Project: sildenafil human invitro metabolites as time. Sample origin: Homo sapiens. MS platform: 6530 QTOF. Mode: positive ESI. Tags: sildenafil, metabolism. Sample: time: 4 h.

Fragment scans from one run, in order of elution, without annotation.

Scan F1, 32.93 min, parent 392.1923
(100.0459, 100%) (115.0049, 56%) (112.9882, 37%) (370.8834, 29%) (300.8648, 20%) (180.1011, 19%) (123.0703, 18%) (198.8885, 12%) (183.0653, 11%) (280.1396, 11%) (301.7966, 10%) (117.0578, 10%) (105.0721, 9%) (118.9160, 9%)

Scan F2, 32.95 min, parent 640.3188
(100.0468, 100%) (143.0693, 43%) (233.0805, 35%) (137.0775, 30%) (573.2669, 27%) (312.1495, 23%) (210.1571, 23%) (312.0538, 23%) (502.0859, 17%) (346.2146, 17%) (254.0854, 16%) (394.7996, 14%) (585.2465, 13%) (495.2616, 13%)

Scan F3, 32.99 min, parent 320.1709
(100.0489, 100%) (202.9082, 30%) (248.9808, 28%) (109.0638, 23%) (116.9467, 20%) (101.0430, 19%) (126.9323, 18%) (118.9444, 18%) (249.0141, 16%) (167.0805, 13%) (184.9022, 13%) (131.0915, 12%) (138.9669, 11%) (135.0787, 9%)

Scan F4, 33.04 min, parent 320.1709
(100.0470, 100%) (109.9613, 22%) (101.0486, 19%) (178.9691, 17%) (150.8414, 14%) (202.9125, 14%) (162.8120, 13%) (193.1172, 12%) (188.9026, 11%) (140.9505, 10%) (108.9627, 10%) (202.0648, 10%) (201.9210, 8%) (280.8962, 7%)

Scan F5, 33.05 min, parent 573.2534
(573.2545, 100%) (501.2299, 23%) (343.1341, 20%) (271.1103, 8%) (253.1102, 5%) (344.1341, 4%) (279.7558, 3%) (411.1605, 3%) (140.0694, 2%) (501.5781, 2%) (120.9703, 2%) (502.2284, 2%) (339.1455, 2%) (485.2106, 2%)

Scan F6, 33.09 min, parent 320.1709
(100.0512, 100%) (125.0602, 98%) (171.0624, 68%) (126.0653, 37%) (265.1139, 17%) (108.9595, 16%) (130.9988, 15%) (194.1034, 14%) (136.0065, 14%) (242.9447, 13%) (263.1669, 13%) (202.9090, 13%) (220.9187, 12%) (144.9207, 11%)

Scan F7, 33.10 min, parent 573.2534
(573.2538, 100%) (343.1349, 26%) (501.2264, 8%) (344.1415, 6%) (502.2298, 5%) (271.1119, 4%) (253.0969, 3%) (278.1015, 2%) (326.1256, 2%) (429.2104, 2%) (211.0924, 2%) (251.0548, 2%) (485.2026, 2%) (199.0744, 1%)

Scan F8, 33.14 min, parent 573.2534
(573.2512, 100%) (343.1342, 31%) (501.2354, 9%) (271.1195, 8%) (344.1379, 5%) (558.7164, 3%) (325.1267, 2%) (485.2059, 2%) (502.9724, 2%) (486.2061, 2%) (413.1786, 2%) (101.0580, 2%) (502.2492, 1%) (348.2971, 1%)

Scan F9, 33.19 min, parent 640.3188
(100.0472, 100%) (136.0634, 52%) (188.0853, 19%) (133.0851, 18%) (126.0555, 16%) (118.0575, 12%) (271.1169, 11%) (355.1154, 10%) (339.2097, 10%) (125.0574, 8%) (209.0809, 8%) (214.1860, 6%) (367.1598, 6%) (139.0426, 6%)

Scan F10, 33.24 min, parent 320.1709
(100.0461, 100%) (232.8719, 16%) (117.0645, 14%) (125.0645, 9%) (176.9248, 8%) (204.9273, 8%) (202.9170, 7%) (118.9242, 6%) (109.1009, 5%) (119.0859, 5%) (122.0626, 4%) (190.0149, 3%)

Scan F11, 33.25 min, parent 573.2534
(573.2529, 100%) (343.1339, 33%) (501.2347, 13%) (502.2409, 6%) (126.0247, 3%) (271.1177, 3%) (457.1887, 2%) (485.2173, 2%) (133.0556, 2%) (345.1403, 2%) (202.0880, 2%) (111.0393, 2%) (486.1831, 2%) (325.1227, 2%)

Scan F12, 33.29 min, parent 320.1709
(100.0479, 100%) (125.0526, 48%) (103.0517, 40%) (186.9788, 26%) (164.9606, 21%) (220.9158, 17%) (140.9618, 14%) (106.0728, 13%) (109.8633, 13%) (158.9060, 13%) (224.8816, 13%) (202.9043, 12%) (157.8878, 10%) (214.1338, 10%)

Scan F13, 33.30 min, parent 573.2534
(573.2542, 100%) (343.1352, 31%) (501.2389, 12%) (502.2333, 10%) (271.1154, 6%) (141.0911, 3%) (344.1463, 3%) (325.1218, 3%) (103.9701, 2%) (152.9933, 2%) (326.1321, 2%) (100.0483, 2%) (557.2537, 2%) (282.9648, 2%)

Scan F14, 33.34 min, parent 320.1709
(100.0467, 100%) (125.0592, 60%) (116.9233, 54%) (106.0304, 45%) (163.0348, 41%) (119.0804, 38%) (129.0710, 37%) (147.1138, 30%) (183.1074, 29%) (126.0661, 25%) (158.0900, 24%) (186.9128, 20%) (100.9925, 14%) (100.0015, 13%)

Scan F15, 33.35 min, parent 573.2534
(573.2513, 100%) (343.1363, 26%) (501.2288, 11%) (219.7458, 9%) (271.1140, 6%) (344.1405, 5%) (325.1280, 3%) (485.1933, 3%) (339.8005, 3%) (187.1292, 2%) (162.0892, 2%) (475.2017, 2%) (341.1522, 2%) (183.0616, 2%)

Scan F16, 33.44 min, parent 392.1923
(388.8092, 100%) (173.0512, 80%) (100.0475, 72%) (130.9263, 70%) (181.8877, 49%) (217.0973, 42%) (388.6992, 41%) (243.0497, 35%) (280.6961, 32%) (234.2179, 25%) (145.0099, 24%) (317.1484, 23%) (183.0721, 22%) (313.1971, 21%)

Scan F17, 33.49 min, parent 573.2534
(573.2506, 100%) (343.1382, 31%) (501.2308, 14%) (344.1392, 8%) (502.2363, 6%) (271.1145, 5%) (485.2073, 3%) (325.1208, 2%) (253.1008, 2%) (429.2091, 2%) (198.0858, 1%) (129.0997, 1%) (503.2206, 1%) (487.2103, 1%)

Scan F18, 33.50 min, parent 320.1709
(100.0501, 100%) (105.0708, 67%) (127.0507, 54%) (236.1501, 48%) (220.9108, 47%) (202.9066, 33%) (143.0288, 31%) (110.9713, 26%) (307.1460, 17%) (200.9162, 17%) (125.0516, 16%) (185.8882, 13%) (178.9148, 11%) (100.1393, 10%)

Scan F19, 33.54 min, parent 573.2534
(573.2516, 100%) (343.1357, 35%) (501.2303, 14%) (344.1391, 7%) (271.1154, 5%) (502.2335, 3%) (253.1055, 2%) (485.2028, 1%) (143.0654, 1%) (503.2344, 1%)

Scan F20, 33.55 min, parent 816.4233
(100.0475, 100%) (143.0701, 21%) (129.1024, 15%) (102.0543, 15%) (120.0802, 14%) (136.0778, 12%) (101.0523, 10%) (110.0713, 9%) (117.0532, 9%) (231.1217, 7%) (201.1180, 6%) (159.0889, 5%) (103.0712, 5%) (161.0827, 5%)

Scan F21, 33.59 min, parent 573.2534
(573.2519, 100%) (343.1372, 33%) (501.2318, 13%) (344.1400, 7%) (502.2378, 5%) (271.1141, 4%) (253.1087, 2%) (325.1228, 2%) (457.1924, 1%)

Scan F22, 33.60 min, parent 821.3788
(821.3774, 100%) (343.1365, 3%) (591.2611, 2%) (749.3538, 2%) (501.2307, 1%) (129.1015, 1%) (592.2635, 1%) (750.3598, 1%) (519.2365, 1%)

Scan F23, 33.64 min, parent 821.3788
(821.3773, 100%) (343.1327, 2%) (591.2637, 2%) (749.3573, 2%) (592.2694, 1%) (501.2279, 1%) (750.3595, 1%) (361.1362, 1%) (129.0981, 1%)

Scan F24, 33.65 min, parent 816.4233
(100.0479, 100%) (143.0707, 30%) (120.0792, 15%) (101.0477, 14%) (139.0883, 9%) (129.0973, 7%) (110.0708, 6%) (117.0562, 6%) (747.6740, 6%) (698.6149, 6%) (159.0891, 6%) (136.0731, 6%) (247.1083, 6%) (172.0727, 5%)

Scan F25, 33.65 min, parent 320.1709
(100.0465, 100%) (129.0623, 27%) (105.0652, 21%) (142.9882, 20%) (315.1670, 16%) (138.0924, 16%) (131.0709, 13%) (100.9903, 12%) (101.0498, 11%) (292.2614, 11%) (191.1341, 10%) (143.0891, 9%) (146.1017, 9%) (133.0585, 9%)

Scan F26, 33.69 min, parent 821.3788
(821.3771, 100%) (591.2571, 2%) (343.1354, 2%) (749.3591, 1%) (750.3561, 1%) (501.2327, 1%) (502.2282, 1%) (592.2722, 1%)

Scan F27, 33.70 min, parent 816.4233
(100.0483, 100%) (143.0714, 28%) (101.0613, 13%) (162.0995, 9%) (102.0534, 8%) (281.0822, 8%) (129.1046, 8%) (112.0344, 7%) (171.1077, 7%) (136.0773, 7%) (462.7596, 7%) (171.0690, 7%) (166.0699, 6%) (326.1297, 6%)

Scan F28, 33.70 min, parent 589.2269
(519.2485, 100%) (325.1262, 71%) (343.1411, 57%) (268.0651, 48%) (427.1740, 44%) (271.1045, 41%) (173.0650, 38%) (197.0837, 34%) (197.1326, 34%) (119.0829, 34%) (122.0894, 33%) (561.2123, 33%) (179.1255, 32%) (113.0566, 31%)

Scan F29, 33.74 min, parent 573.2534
(573.2523, 100%) (343.1367, 28%) (501.2296, 13%) (344.1406, 7%) (271.1139, 4%) (502.2346, 3%) (325.1257, 2%) (253.1033, 1%) (345.1406, 1%) (429.2056, 1%) (485.1909, 1%)

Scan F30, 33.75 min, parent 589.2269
(343.1337, 100%) (233.1437, 82%) (139.0758, 81%) (185.0835, 67%) (289.1464, 66%) (173.0917, 64%) (519.2488, 63%) (271.1164, 58%) (113.0544, 55%) (239.0890, 54%) (325.1327, 52%) (110.0239, 50%) (237.0777, 45%) (326.1366, 43%)

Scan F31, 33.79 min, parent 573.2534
(573.2526, 100%) (343.1361, 28%) (501.2294, 15%) (344.1383, 6%) (271.1154, 4%) (502.2342, 4%) (325.1257, 2%) (485.1986, 2%) (345.1385, 1%) (253.1032, 1%) (503.2391, 1%)

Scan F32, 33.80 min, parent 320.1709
(100.0462, 100%) (117.0705, 32%) (101.0479, 27%) (121.0645, 27%) (136.0831, 25%) (105.0705, 20%) (175.1001, 19%) (129.0657, 19%) (115.0523, 18%) (106.0697, 16%) (203.1513, 15%) (153.0771, 14%) (174.0891, 14%) (171.9635, 13%)

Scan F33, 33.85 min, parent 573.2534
(573.2515, 100%) (343.1364, 29%) (501.2306, 13%) (344.1394, 5%) (502.2333, 5%) (271.1137, 4%) (325.1242, 2%) (485.1989, 2%) (253.1042, 1%) (345.1373, 1%)

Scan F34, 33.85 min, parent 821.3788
(821.3774, 100%) (343.1339, 3%) (184.0753, 2%) (591.2585, 2%) (749.3563, 1%) (750.3688, 1%) (501.2225, 1%) (733.3145, 1%) (592.2706, 1%)

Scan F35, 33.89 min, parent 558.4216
(117.0913, 100%) (118.0923, 18%) (115.0725, 11%) (169.1010, 10%) (100.9914, 9%) (174.0667, 9%) (219.0432, 8%) (101.0955, 8%) (126.9661, 8%) (173.0718, 8%) (135.0820, 8%) (338.2089, 7%) (129.0888, 7%) (249.1583, 7%)

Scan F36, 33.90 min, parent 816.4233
(100.0471, 100%) (143.0711, 25%) (133.0843, 12%) (101.0476, 10%) (386.1329, 4%) (147.1129, 4%) (216.1369, 4%) (297.1312, 3%) (117.0916, 3%) (389.1796, 3%) (480.1898, 3%) (377.1109, 3%)

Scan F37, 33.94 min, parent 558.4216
(117.0908, 100%) (115.0739, 29%) (236.1347, 17%) (101.0955, 13%) (430.2490, 13%) (100.0478, 11%) (233.1595, 11%) (137.0620, 10%) (311.1577, 10%) (187.0783, 10%) (346.1540, 10%) (337.0892, 10%) (189.1171, 9%) (162.1000, 9%)

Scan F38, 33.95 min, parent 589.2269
(214.2507, 100%) (372.8262, 42%) (201.0863, 24%) (113.0544, 20%) (220.0788, 19%) (174.0936, 16%) (239.0993, 16%) (157.1173, 15%) (338.1360, 15%) (235.1236, 15%) (138.0252, 14%) (279.2011, 14%) (419.1649, 14%) (413.1526, 13%)

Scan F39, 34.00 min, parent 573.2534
(573.2521, 100%) (343.1369, 31%) (501.2299, 13%) (344.1393, 6%) (271.1157, 4%) (502.2356, 3%) (413.1804, 1%) (345.1441, 1%) (325.1240, 1%) (457.1974, 1%) (253.1064, 1%) (485.1992, 1%) (503.2431, 1%)

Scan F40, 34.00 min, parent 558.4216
(117.0902, 100%) (118.0923, 26%) (115.0744, 25%) (223.0926, 17%) (131.0839, 14%) (125.0692, 13%) (101.0601, 13%) (113.0627, 13%) (255.1397, 12%) (109.0999, 12%) (171.1308, 11%) (207.1169, 11%) (113.9641, 11%) (340.2593, 10%)

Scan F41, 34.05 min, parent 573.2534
(573.2519, 100%) (343.1363, 33%) (501.2316, 14%) (271.1157, 6%) (344.1384, 6%) (502.2318, 3%) (325.1222, 2%) (485.1959, 2%) (272.1227, 1%) (457.2027, 1%) (115.0751, 1%)

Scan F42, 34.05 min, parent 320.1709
(100.0485, 100%) (105.0676, 63%) (132.0790, 30%) (142.0782, 27%) (125.9894, 26%) (131.0801, 24%) (171.1242, 20%) (107.0833, 19%) (135.0767, 19%) (106.0672, 17%) (101.0518, 15%) (120.0897, 15%) (157.1030, 15%) (308.1875, 15%)

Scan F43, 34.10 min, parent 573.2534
(573.2515, 100%) (343.1369, 26%) (501.2321, 14%) (344.1382, 7%) (271.1144, 5%) (325.1264, 3%) (502.2371, 3%) (253.1039, 2%) (485.1953, 2%) (115.0760, 2%) (503.2376, 1%) (345.1403, 1%)

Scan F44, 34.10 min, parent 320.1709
(100.0477, 100%) (101.0496, 69%) (121.1038, 63%) (105.0695, 61%) (144.0387, 57%) (159.1115, 51%) (106.0727, 47%) (130.0659, 42%) (144.0067, 40%) (116.0548, 40%) (158.0312, 36%) (118.0663, 35%) (117.0705, 34%) (137.0556, 31%)

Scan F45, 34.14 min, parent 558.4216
(171.1356, 100%) (117.0899, 97%) (131.0836, 41%) (113.0571, 29%) (167.0817, 24%) (107.0884, 22%) (123.0430, 21%) (243.2104, 21%) (297.2297, 20%) (173.1293, 19%) (172.1403, 18%) (115.9648, 18%) (285.1273, 17%) (217.0841, 16%)

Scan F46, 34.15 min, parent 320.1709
(105.0713, 100%) (100.0461, 94%) (119.0853, 43%) (133.0228, 38%) (154.0685, 23%) (110.0978, 22%) (131.0802, 22%) (203.1049, 18%) (168.0950, 17%) (215.0264, 17%) (125.0623, 17%) (134.0716, 14%) (163.0725, 14%) (172.0676, 12%)

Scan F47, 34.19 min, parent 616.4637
(117.0909, 100%) (115.0753, 18%) (101.0962, 12%) (175.1308, 11%) (372.8190, 11%) (118.0959, 9%) (109.1039, 5%) (343.1271, 4%) (307.1628, 4%) (326.1384, 4%) (187.0607, 4%) (249.1436, 3%) (202.0919, 3%) (316.1279, 3%)

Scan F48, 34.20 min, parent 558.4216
(171.1395, 100%) (117.0903, 23%) (172.1416, 11%) (121.0997, 7%) (389.2489, 6%) (263.1775, 6%) (173.0872, 6%) (129.0355, 5%) (175.1379, 5%) (240.1907, 5%) (173.1322, 5%) (157.0966, 5%) (387.2445, 4%) (133.0939, 4%)

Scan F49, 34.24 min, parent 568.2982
(100.0478, 100%) (325.1232, 16%) (101.0517, 14%) (183.1357, 4%) (115.0751, 3%) (259.1226, 3%)

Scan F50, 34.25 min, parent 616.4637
(117.0912, 100%) (115.0752, 34%) (101.0972, 11%) (113.0597, 7%) (118.0933, 7%) (372.8181, 5%) (327.1167, 4%) (133.0906, 4%) (187.1089, 4%) (147.0770, 4%) (247.1476, 4%) (325.1304, 4%) (111.0753, 4%) (279.1662, 3%)

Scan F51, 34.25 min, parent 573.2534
(573.2519, 100%) (343.1367, 32%) (501.2295, 15%) (344.1376, 6%) (271.1119, 4%) (502.2358, 4%) (325.1262, 4%) (253.1011, 2%) (485.2112, 2%) (486.2018, 2%) (503.2407, 1%) (263.1097, 1%) (115.0758, 1%) (413.1803, 1%)

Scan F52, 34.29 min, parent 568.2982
(100.0478, 100%) (325.1265, 12%) (101.0517, 7%) (133.0839, 6%) (115.0757, 4%) (143.0731, 4%) (183.1313, 3%) (113.0571, 3%) (327.1180, 3%) (147.1170, 3%)

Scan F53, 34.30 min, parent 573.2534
(573.2511, 100%) (343.1357, 27%) (501.2298, 14%) (344.1419, 5%) (271.1128, 5%) (502.2344, 4%) (263.1044, 3%) (325.1265, 3%) (253.1042, 2%) (485.1981, 2%) (326.1278, 2%) (109.1040, 2%) (289.1289, 2%) (291.1003, 1%)

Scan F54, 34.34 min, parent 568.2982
(100.0474, 100%) (101.0499, 12%) (143.0713, 7%) (325.1254, 5%) (183.1391, 4%) (184.0717, 4%) (187.1099, 4%) (235.1049, 3%) (223.0930, 3%) (113.0592, 3%) (239.0531, 3%) (117.0560, 3%) (568.2933, 3%)

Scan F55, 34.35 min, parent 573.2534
(573.2525, 100%) (343.1369, 26%) (501.2306, 14%) (344.1422, 7%) (271.1146, 5%) (502.2316, 5%) (325.1246, 4%) (113.0568, 2%) (291.0971, 2%) (263.1055, 2%) (253.1077, 2%) (345.1429, 1%) (241.1526, 1%) (133.0952, 1%)

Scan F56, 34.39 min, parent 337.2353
(221.1371, 100%) (179.0828, 76%) (105.0700, 75%) (155.0865, 61%) (199.0912, 58%) (119.0844, 56%) (107.0858, 55%) (127.1109, 47%) (143.0860, 46%) (117.0721, 45%) (121.0888, 44%) (145.0991, 43%) (106.0711, 40%) (116.9863, 35%)

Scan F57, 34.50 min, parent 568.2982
(100.0479, 100%) (101.0530, 22%) (115.0743, 10%) (325.1197, 5%) (271.1199, 5%) (117.0834, 4%) (143.0721, 4%) (167.0776, 3%) (109.0996, 3%) (185.1313, 3%)

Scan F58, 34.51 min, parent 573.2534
(573.2519, 100%) (343.1349, 31%) (501.2301, 20%) (271.1185, 7%) (344.1385, 5%) (502.2327, 4%) (325.1266, 3%) (485.1920, 3%) (115.0755, 3%) (253.1063, 2%) (113.0593, 2%) (109.1029, 2%) (263.1045, 1%) (107.0444, 1%)

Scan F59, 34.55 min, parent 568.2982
(100.0474, 100%) (101.0566, 10%) (325.1274, 10%) (287.1434, 8%) (146.1008, 6%) (217.1040, 5%) (113.0590, 5%) (107.0873, 5%) (117.0522, 4%) (175.0795, 4%) (115.0770, 4%) (143.0809, 3%) (187.1028, 3%) (207.1060, 3%)

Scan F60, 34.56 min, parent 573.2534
(573.2512, 100%) (343.1359, 38%) (501.2304, 21%) (344.1427, 5%) (502.2205, 5%) (271.1154, 4%) (325.1302, 3%) (289.1296, 2%) (171.0761, 2%) (253.1092, 2%) (185.1531, 2%) (272.1201, 1%) (485.1940, 1%) (147.1119, 1%)

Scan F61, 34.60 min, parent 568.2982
(100.0474, 100%) (101.0500, 15%) (199.1391, 5%) (157.1003, 5%) (143.0699, 5%) (124.1552, 4%) (287.1461, 4%) (227.0879, 4%) (115.0725, 4%) (335.1847, 4%) (225.1204, 4%) (154.0330, 3%) (217.1024, 3%) (203.1035, 3%)

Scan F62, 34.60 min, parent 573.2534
(573.2521, 100%) (343.1349, 39%) (501.2292, 10%) (344.1386, 6%) (502.2355, 5%) (503.3182, 3%) (429.1981, 3%) (253.0998, 3%) (271.1080, 2%) (485.1902, 2%) (227.0976, 2%) (325.1386, 2%) (115.0702, 2%) (503.2347, 2%)

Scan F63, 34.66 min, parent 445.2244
(119.0851, 100%) (135.1155, 90%) (107.0869, 76%) (147.1130, 67%) (303.1986, 54%) (105.0709, 52%) (133.0989, 42%) (175.1110, 39%) (302.1251, 38%) (113.0969, 34%) (161.1354, 32%) (159.1133, 32%) (187.0826, 31%) (290.2903, 29%)

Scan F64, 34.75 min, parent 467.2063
(198.9646, 100%) (242.9518, 22%) (311.0886, 13%) (200.9580, 9%) (147.1117, 8%) (132.9899, 7%) (247.1333, 6%) (175.0972, 6%) (109.1015, 5%) (244.9532, 5%) (199.1410, 5%) (155.0835, 5%) (123.1159, 4%) (121.0991, 4%)

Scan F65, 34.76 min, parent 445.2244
(107.0832, 100%) (147.1156, 66%) (105.0696, 64%) (121.0978, 52%) (200.0660, 44%) (147.0647, 42%) (109.1000, 41%) (157.1004, 32%) (119.0859, 28%) (101.0187, 26%) (102.0534, 26%) (194.9868, 26%) (181.0254, 25%) (155.0821, 24%)

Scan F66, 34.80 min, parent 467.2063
(198.9650, 100%) (242.9543, 18%) (311.0894, 15%) (132.9874, 10%) (200.9657, 9%) (175.1028, 9%) (355.0741, 6%) (129.0729, 6%) (224.9445, 5%) (196.9491, 5%) (239.1245, 4%) (107.0838, 4%) (213.1141, 4%) (215.0955, 4%)

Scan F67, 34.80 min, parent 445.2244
(207.0250, 100%) (121.0981, 95%) (109.1016, 76%) (147.0691, 60%) (159.1158, 55%) (119.0806, 44%) (173.1328, 43%) (105.0732, 41%) (187.0751, 40%) (123.1147, 38%) (133.1005, 37%) (221.0997, 36%) (157.1021, 35%) (107.0861, 32%)

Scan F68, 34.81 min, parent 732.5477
(117.0909, 100%) (184.0736, 50%) (115.0747, 17%) (175.1297, 9%) (101.0950, 6%) (185.0713, 5%) (239.1651, 5%) (171.0775, 4%) (118.0945, 4%) (102.1007, 4%) (145.0996, 3%) (310.1927, 3%) (311.1679, 3%) (116.0773, 3%)

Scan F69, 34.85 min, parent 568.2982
(100.0478, 100%) (101.0568, 17%) (283.2594, 13%) (215.1317, 11%) (197.1287, 10%) (109.1006, 9%) (195.1142, 8%) (169.0930, 7%) (185.0948, 6%) (133.0881, 6%) (251.1322, 6%) (289.1223, 6%) (229.1561, 5%) (105.0682, 5%)

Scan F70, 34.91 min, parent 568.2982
(100.0480, 100%) (101.0575, 36%) (187.1124, 16%) (109.1007, 13%) (133.1024, 7%) (122.1009, 6%) (173.1322, 6%) (195.1108, 6%) (235.1462, 5%) (327.0584, 5%) (205.1180, 5%) (233.1434, 5%) (178.0607, 5%) (105.0634, 5%)

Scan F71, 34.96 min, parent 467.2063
(198.9629, 100%) (242.9523, 28%) (121.1006, 13%) (107.0883, 11%) (199.1484, 9%) (199.9624, 9%) (311.0868, 8%) (145.0995, 7%) (163.0747, 7%) (110.1039, 6%) (109.0987, 6%) (135.0816, 6%) (133.1000, 6%) (161.1339, 5%)

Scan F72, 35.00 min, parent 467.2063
(198.9636, 100%) (242.9536, 46%) (145.1001, 21%) (132.9850, 11%) (307.1916, 11%) (355.0842, 11%) (109.1017, 10%) (311.0853, 9%) (116.9908, 8%) (159.0463, 8%) (175.1048, 8%) (200.9660, 8%) (170.0850, 7%) (131.0818, 7%)

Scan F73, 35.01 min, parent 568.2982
(100.0472, 100%) (101.0577, 22%) (325.1238, 8%) (279.1934, 7%) (138.1032, 6%) (173.1320, 6%) (281.1859, 6%) (278.1983, 6%) (102.0212, 5%) (135.1153, 5%) (199.0787, 5%) (125.0564, 5%) (147.0863, 5%) (171.0778, 4%)

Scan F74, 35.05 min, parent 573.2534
(573.2504, 100%) (343.1358, 38%) (501.2299, 13%) (271.1136, 6%) (344.1359, 6%) (502.2359, 4%) (325.1236, 3%) (253.1023, 2%) (485.1987, 2%) (239.0970, 2%) (133.0958, 1%) (283.0595, 1%) (216.1287, 1%) (151.1154, 1%)

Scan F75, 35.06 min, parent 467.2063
(198.9636, 100%) (242.9507, 18%) (355.0692, 12%) (121.1014, 9%) (145.0990, 9%) (109.0276, 8%) (149.0952, 7%) (133.0983, 7%) (311.0902, 7%) (308.2529, 6%) (107.0862, 6%) (110.0658, 5%) (175.1077, 5%) (119.0843, 5%)

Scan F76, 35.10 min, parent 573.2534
(573.2512, 100%) (343.1371, 28%) (501.2301, 19%) (502.2387, 7%) (344.1408, 6%) (271.1179, 4%) (485.1963, 2%) (325.1298, 2%) (253.1099, 2%) (101.0600, 2%) (113.0573, 1%) (239.0939, 1%) (130.1608, 1%) (345.1374, 1%)

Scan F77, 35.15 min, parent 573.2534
(573.2518, 100%) (343.1359, 35%) (501.2294, 14%) (344.1385, 8%) (271.1168, 6%) (502.2309, 4%) (325.1260, 3%) (253.1062, 2%) (503.2409, 2%) (486.2054, 2%) (161.1331, 1%) (485.1983, 1%) (283.2574, 1%) (326.1286, 1%)

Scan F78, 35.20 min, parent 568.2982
(100.0480, 100%) (101.0508, 18%) (133.0883, 8%) (187.1079, 6%) (251.1385, 6%) (143.0664, 6%) (147.1187, 5%) (146.0947, 4%) (137.1288, 4%) (327.2347, 4%) (159.1106, 3%) (175.1233, 3%) (285.1288, 3%) (221.2166, 3%)

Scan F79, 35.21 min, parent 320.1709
(100.0484, 100%) (105.0686, 92%) (109.0660, 76%) (155.0973, 58%) (129.0730, 46%) (197.1223, 43%) (121.0986, 42%) (125.0556, 42%) (109.1005, 41%) (100.9899, 38%) (159.1037, 35%) (149.0701, 33%) (103.0531, 30%) (131.0858, 30%)

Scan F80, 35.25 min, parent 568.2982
(100.0473, 100%) (101.0550, 14%) (143.0699, 9%) (119.0856, 8%) (325.1207, 4%) (109.1003, 4%) (187.1094, 4%) (118.9136, 4%) (121.0999, 4%) (303.1866, 4%) (171.1053, 3%) (121.0644, 3%) (227.1398, 3%) (133.0924, 3%)

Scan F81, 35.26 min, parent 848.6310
(117.0904, 100%) (175.1334, 20%) (115.0761, 17%) (355.0708, 17%) (281.0486, 11%) (341.0180, 9%) (267.0013, 9%) (118.0937, 8%) (233.1740, 6%) (356.0714, 6%) (101.0948, 5%) (223.0622, 5%) (357.0685, 3%)

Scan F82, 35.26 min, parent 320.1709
(100.0474, 100%) (117.0700, 47%) (105.0710, 44%) (107.0828, 33%) (145.0959, 32%) (120.0884, 31%) (135.1150, 31%) (131.0848, 29%) (221.0921, 26%) (127.0690, 26%) (237.1585, 25%) (185.1218, 24%) (212.8875, 23%) (193.0961, 23%)

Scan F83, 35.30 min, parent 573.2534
(573.2517, 100%) (343.1361, 26%) (501.2287, 14%) (344.1391, 5%) (325.1272, 5%) (271.1143, 5%) (502.2303, 3%) (485.1906, 2%) (345.1477, 1%) (113.0599, 1%) (129.0710, 1%) (111.0428, 1%) (199.1461, 1%) (149.0536, 1%)

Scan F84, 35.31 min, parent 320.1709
(100.0465, 100%) (117.0654, 17%) (145.1012, 14%) (141.0689, 13%) (167.0758, 13%) (135.0873, 11%) (105.0713, 11%) (159.1126, 11%) (123.1133, 11%) (139.1168, 9%) (131.0954, 9%) (101.0486, 9%) (134.1020, 8%) (137.1211, 8%)

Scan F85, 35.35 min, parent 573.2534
(573.2529, 100%) (343.1368, 28%) (501.2314, 13%) (344.1418, 6%) (502.2369, 5%) (271.1160, 4%) (485.2044, 3%) (325.1273, 2%) (113.0605, 2%) (253.1015, 2%) (283.2625, 1%) (222.1371, 1%) (159.1176, 1%) (413.1780, 1%)

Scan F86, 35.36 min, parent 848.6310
(117.0908, 100%) (355.0691, 23%) (341.0201, 22%) (115.0784, 20%) (175.1316, 15%) (281.0522, 13%) (266.9969, 11%) (223.0671, 11%) (207.0319, 10%) (101.0987, 8%) (356.0681, 7%) (147.0629, 6%) (309.2799, 5%) (221.0817, 5%)

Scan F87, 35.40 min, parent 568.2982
(100.0475, 100%) (101.0479, 6%) (325.1208, 6%) (199.1336, 5%) (147.1131, 4%) (109.1019, 4%) (187.1174, 3%) (209.1451, 3%)

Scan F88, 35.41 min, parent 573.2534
(573.2534, 100%) (343.1375, 29%) (501.2316, 15%) (344.1391, 6%) (271.1147, 5%) (502.2338, 4%) (485.2022, 3%) (325.1264, 3%) (253.1019, 2%) (109.1009, 2%) (503.2405, 1%) (125.0952, 1%) (213.1570, 1%) (101.0590, 1%)

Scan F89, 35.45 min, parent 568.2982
(100.0472, 100%) (101.0501, 15%) (143.0688, 8%) (213.1269, 4%) (311.2886, 4%) (187.1066, 4%)

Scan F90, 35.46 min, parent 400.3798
(311.2952, 100%) (213.1267, 47%) (312.2996, 25%) (109.1016, 15%) (171.0864, 15%) (107.0876, 13%) (187.1133, 9%) (214.1288, 9%) (209.0952, 8%) (123.1130, 8%) (195.1129, 7%) (283.2618, 7%) (173.1321, 7%) (303.2133, 7%)

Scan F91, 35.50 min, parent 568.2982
(100.0479, 100%) (101.0529, 10%) (325.1252, 7%) (109.0995, 5%) (184.0705, 4%) (287.1425, 4%) (311.2924, 4%) (283.2590, 3%) (107.0868, 3%) (187.1175, 3%) (199.1266, 3%)
